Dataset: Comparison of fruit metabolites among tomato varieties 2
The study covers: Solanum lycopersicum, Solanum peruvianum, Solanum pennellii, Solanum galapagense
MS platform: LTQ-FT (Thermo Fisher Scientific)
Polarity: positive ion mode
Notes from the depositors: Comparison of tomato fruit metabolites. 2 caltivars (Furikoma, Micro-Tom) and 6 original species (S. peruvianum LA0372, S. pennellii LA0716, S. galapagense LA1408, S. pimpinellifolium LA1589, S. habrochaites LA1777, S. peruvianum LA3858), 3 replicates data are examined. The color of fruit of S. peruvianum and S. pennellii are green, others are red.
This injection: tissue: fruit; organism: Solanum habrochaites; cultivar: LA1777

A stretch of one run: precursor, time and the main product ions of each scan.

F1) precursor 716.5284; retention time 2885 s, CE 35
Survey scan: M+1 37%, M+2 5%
575.411:100

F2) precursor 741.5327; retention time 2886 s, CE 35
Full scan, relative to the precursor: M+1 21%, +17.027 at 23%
599.535:16 600.434:100

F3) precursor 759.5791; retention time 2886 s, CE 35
250.039:20 280.917:22 282.189:12 284.229:7 402.077:11 409.490:9 457.145:11 478.386:44 479.280:45 496.401:100 497.554:48 502.391:71 503.481:89 520.261:40 523.021:12 530.294:29 574.506:12 575.737:25 599.521:25 629.387:16 638.953:12 661.267:15 697.502:21 713.509:12 716.085:15 735.352:11 740.173:24 741.575:12

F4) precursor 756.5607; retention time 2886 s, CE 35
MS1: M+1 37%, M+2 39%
317.369:5 435.074:6 455.386:6 468.458:20 478.377:48 496.505:100 497.327:5 500.585:20 520.812:11 542.756:11 575.289:6 576.291:6 581.901:8 594.861:17 599.171:7 599.773:4 606.895:33 615.465:68 625.336:3 628.250:13 638.097:5 644.831:8 654.449:27 658.511:5 671.177:9 711.746:3 735.364:4

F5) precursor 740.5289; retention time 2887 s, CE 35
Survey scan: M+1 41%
599.387:100

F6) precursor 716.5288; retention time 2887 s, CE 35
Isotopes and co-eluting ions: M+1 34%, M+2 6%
575.445:100

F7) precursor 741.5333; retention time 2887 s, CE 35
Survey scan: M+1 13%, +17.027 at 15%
599.651:28 600.453:100

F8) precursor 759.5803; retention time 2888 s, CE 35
281.132:11 282.315:6 342.253:12 356.023:7 423.135:20 429.880:4 453.325:12 460.138:5 478.561:31 479.375:29 480.328:6 495.784:10 496.457:36 497.329:40 502.228:100 503.463:47 520.123:15 575.384:13 587.153:31 595.807:9 599.607:25 600.412:9 618.392:7 627.239:4 683.518:10 685.230:7 717.659:18 738.790:5

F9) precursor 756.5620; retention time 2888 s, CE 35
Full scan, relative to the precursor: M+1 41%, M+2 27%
270.796:8 286.302:19 413.245:14 419.379:7 422.263:19 440.300:19 451.462:14 460.391:26 478.523:29 496.328:85 500.085:37 500.691:4 515.372:12 520.382:26 573.482:30 575.319:21 583.641:14 594.899:26 615.188:100 661.287:12 672.339:3 712.360:7 723.883:19 735.014:38 740.592:51 750.434:24

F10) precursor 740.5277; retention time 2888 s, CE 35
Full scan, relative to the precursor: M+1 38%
599.482:100

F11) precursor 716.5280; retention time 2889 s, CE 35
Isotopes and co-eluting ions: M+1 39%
575.395:100

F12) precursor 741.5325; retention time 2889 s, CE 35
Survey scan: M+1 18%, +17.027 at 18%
599.530:19 600.521:100

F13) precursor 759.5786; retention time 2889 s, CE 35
264.766:9 280.910:5 422.837:8 430.258:39 432.039:9 478.253:20 479.311:64 496.438:100 497.370:55 502.467:75 503.451:17 525.349:17 543.341:10 575.466:27 576.512:11 596.102:8 599.390:9 619.300:30 631.111:29 635.790:11 659.398:18 663.996:11 716.232:19 717.155:11 723.951:16 738.253:63 741.115:12 741.753:15

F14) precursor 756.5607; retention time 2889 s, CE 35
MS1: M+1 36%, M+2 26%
397.710:13 421.967:34 471.123:6 478.209:87 483.315:10 494.600:17 496.396:75 500.349:100 502.089:29 503.341:12 504.399:5 506.462:10 518.594:8 573.274:42 575.474:18 613.581:40 615.556:26 618.484:40 637.971:5 685.401:26 711.282:16 712.557:10 713.356:14 716.534:30 734.555:49 738.312:18 741.552:19

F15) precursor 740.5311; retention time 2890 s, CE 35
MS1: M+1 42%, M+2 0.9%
599.392:100

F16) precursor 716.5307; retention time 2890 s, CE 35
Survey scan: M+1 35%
575.451:100

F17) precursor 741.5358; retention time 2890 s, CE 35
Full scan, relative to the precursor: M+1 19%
599.538:17 600.430:100

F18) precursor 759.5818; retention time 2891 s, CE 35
245.215:23 248.932:11 282.143:14 341.015:28 379.366:13 437.023:24 461.449:14 469.246:9 478.170:44 479.397:100 496.434:82 497.401:74 502.408:62 503.572:48 504.295:4 547.027:9 575.169:64 576.368:44 587.557:18 596.004:30 599.376:40 609.383:34 610.461:16 659.497:5 669.313:9 696.596:20 716.234:11

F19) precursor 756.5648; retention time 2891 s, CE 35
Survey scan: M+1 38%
299.315:22 399.050:7 432.239:10 455.220:7 476.368:18 478.534:40 496.254:52 500.218:100 501.025:6 518.224:12 520.368:9 545.094:6 547.303:14 575.584:35 576.813:16 588.294:4 594.883:22 601.573:16 606.958:8 615.170:9 654.822:16 689.368:14 698.454:21 716.537:10 735.065:35

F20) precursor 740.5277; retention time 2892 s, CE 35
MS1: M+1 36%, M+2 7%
599.419:100

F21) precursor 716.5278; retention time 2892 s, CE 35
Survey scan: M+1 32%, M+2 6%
575.436:100

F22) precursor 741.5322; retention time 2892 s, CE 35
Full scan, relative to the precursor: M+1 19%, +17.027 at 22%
599.647:28 600.462:100

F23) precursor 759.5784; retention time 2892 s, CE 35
281.282:5 419.274:8 455.019:4 478.510:35 479.449:25 496.220:100 497.463:11 502.595:67 503.341:21 504.138:16 505.249:6 514.366:5 520.229:8 525.204:10 618.679:4 647.171:3 737.974:5 740.940:9

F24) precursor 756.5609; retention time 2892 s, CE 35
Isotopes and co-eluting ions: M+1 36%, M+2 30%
268.069:4 319.254:5 419.238:39 444.538:4 446.513:18 476.421:3 478.411:62 494.401:8 495.366:8 496.251:26 499.549:3 500.366:60 508.196:5 564.778:8 573.343:15 601.492:8 602.790:4 615.623:100 622.559:6 645.922:19 711.516:40 739.794:23

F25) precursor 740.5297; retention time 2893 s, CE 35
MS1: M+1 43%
599.388:100

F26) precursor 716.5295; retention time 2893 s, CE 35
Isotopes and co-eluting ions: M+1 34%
575.445:100

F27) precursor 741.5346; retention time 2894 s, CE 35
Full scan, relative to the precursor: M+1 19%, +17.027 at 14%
599.491:18 600.438:100

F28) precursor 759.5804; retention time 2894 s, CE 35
249.871:8 282.116:17 377.152:9 422.297:8 423.010:9 455.117:5 456.248:7 469.178:34 477.361:10 478.440:20 479.375:100 496.497:53 497.451:53 500.495:10 502.387:47 503.373:54 511.345:23 576.453:14 585.305:10 594.047:19 597.472:12 640.379:6 665.269:5 700.861:7 715.536:21 735.599:12 737.366:11 740.307:10

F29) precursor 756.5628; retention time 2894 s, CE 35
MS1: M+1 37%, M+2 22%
246.263:22 317.079:10 426.858:9 431.109:5 436.300:15 438.132:18 441.461:6 478.380:8 483.192:6 487.203:8 494.581:11 496.341:42 500.312:100 502.251:17 502.870:11 568.330:4 573.359:4 599.714:12 610.218:17 613.542:5 614.561:13 615.523:7 663.945:11 683.560:37 693.951:19 711.399:37 717.214:12 739.512:15

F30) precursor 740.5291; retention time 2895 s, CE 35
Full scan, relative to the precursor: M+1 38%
599.408:100

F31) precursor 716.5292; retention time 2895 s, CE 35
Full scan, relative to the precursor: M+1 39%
575.431:100

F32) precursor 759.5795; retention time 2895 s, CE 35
240.229:5 249.009:6 281.191:10 319.264:4 338.048:4 341.182:3 390.396:6 429.956:3 438.492:24 443.285:27 478.394:62 479.419:25 483.124:27 496.531:82 497.432:38 502.419:100 503.485:20 519.901:16 576.726:7 597.264:8 680.987:14 698.516:5 699.508:13 717.741:5 749.923:12 753.746:5

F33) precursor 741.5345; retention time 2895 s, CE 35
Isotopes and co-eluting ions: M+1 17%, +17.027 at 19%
599.390:14 600.422:100

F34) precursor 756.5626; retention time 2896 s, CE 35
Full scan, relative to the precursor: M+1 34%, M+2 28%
257.838:13 382.453:5 478.165:38 493.250:10 494.498:5 496.375:58 499.387:3 500.438:100 502.060:6 520.245:19 521.658:19 532.539:24 573.525:21 574.397:20 590.344:14 594.364:21 601.417:23 604.452:23 605.333:46 606.623:12 613.781:8 615.628:44 693.885:7 697.291:8 711.119:6 739.169:37 740.785:11

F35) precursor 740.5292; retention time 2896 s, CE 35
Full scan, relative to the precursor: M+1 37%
599.362:100

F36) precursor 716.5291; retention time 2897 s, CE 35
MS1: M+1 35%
575.432:100

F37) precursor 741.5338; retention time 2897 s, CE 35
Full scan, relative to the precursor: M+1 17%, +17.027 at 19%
599.556:15 600.441:100

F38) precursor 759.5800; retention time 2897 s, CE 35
267.179:4 282.051:23 308.782:11 311.287:4 319.942:23 355.067:5 415.347:9 443.278:4 478.421:62 479.571:61 480.314:21 496.514:86 497.394:100 502.335:62 503.742:14 513.130:37 516.110:15 537.031:8 575.486:22 576.411:8 587.188:4 597.438:14 700.403:19 715.712:10 737.946:5

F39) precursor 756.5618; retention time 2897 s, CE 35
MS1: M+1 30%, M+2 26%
380.323:13 389.245:9 476.299:7 478.317:75 496.549:9 499.253:39 500.368:100 503.668:7 518.320:27 573.419:6 575.447:12 594.570:27 597.567:4 599.377:9 606.984:36 615.247:20 618.353:33 644.584:11 658.167:5 712.424:3 713.420:10 728.374:47 734.602:6

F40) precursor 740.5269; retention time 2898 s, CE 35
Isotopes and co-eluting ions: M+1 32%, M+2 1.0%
599.393:100

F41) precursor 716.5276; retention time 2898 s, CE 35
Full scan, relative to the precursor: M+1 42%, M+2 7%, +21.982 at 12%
575.431:100

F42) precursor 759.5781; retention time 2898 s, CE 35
252.173:6 262.885:5 281.942:30 303.240:15 341.297:11 344.286:9 359.234:9 478.500:49 479.305:16 496.388:48 497.368:32 502.689:100 503.393:20 520.128:6 521.349:26 538.477:6 566.392:6 575.239:8 575.978:12 576.927:24 599.703:10 604.273:10 612.527:15 618.331:14 700.388:5 736.253:13 741.477:20 742.595:6

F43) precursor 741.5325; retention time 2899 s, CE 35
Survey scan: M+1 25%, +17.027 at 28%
599.478:11 600.414:100

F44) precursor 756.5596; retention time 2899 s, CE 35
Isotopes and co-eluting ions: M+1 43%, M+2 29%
281.010:5 335.410:6 417.324:11 449.506:21 476.456:21 478.370:100 487.999:7 496.494:29 499.596:9 500.404:52 502.302:6 527.582:49 536.170:15 573.530:26 601.274:5 615.259:15 628.317:11 684.234:11 711.427:11 713.382:5 721.694:6 734.795:69 738.438:23

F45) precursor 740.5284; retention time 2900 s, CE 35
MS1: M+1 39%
599.383:100

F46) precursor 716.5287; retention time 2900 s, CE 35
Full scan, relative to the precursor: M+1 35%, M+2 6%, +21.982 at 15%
575.449:100

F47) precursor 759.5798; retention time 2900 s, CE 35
275.120:3 281.244:7 282.071:12 327.222:10 340.923:3 365.314:5 378.966:14 428.848:9 438.051:29 441.391:15 478.538:35 479.521:4 496.332:55 497.244:57 502.286:38 503.287:100 504.231:22 530.217:7 575.901:14 576.525:3 599.436:5 618.357:5 623.141:20 639.549:7 713.320:5 715.008:12 729.356:11 737.423:5

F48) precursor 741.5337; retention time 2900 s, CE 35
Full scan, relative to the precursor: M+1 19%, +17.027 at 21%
599.524:16 600.442:100

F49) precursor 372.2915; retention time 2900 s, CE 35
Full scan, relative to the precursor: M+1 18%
118.092:39 144.145:15 240.820:21 243.258:19 268.275:16 283.205:62 289.204:11 312.697:77 317.158:26 325.169:19 326.322:36 331.260:73 341.097:78 344.202:79 351.822:96 354.029:56 355.233:26 360.778:100

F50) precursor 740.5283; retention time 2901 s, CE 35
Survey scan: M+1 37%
599.408:100

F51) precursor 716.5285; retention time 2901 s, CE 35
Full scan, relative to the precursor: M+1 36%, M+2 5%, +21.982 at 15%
575.413:100
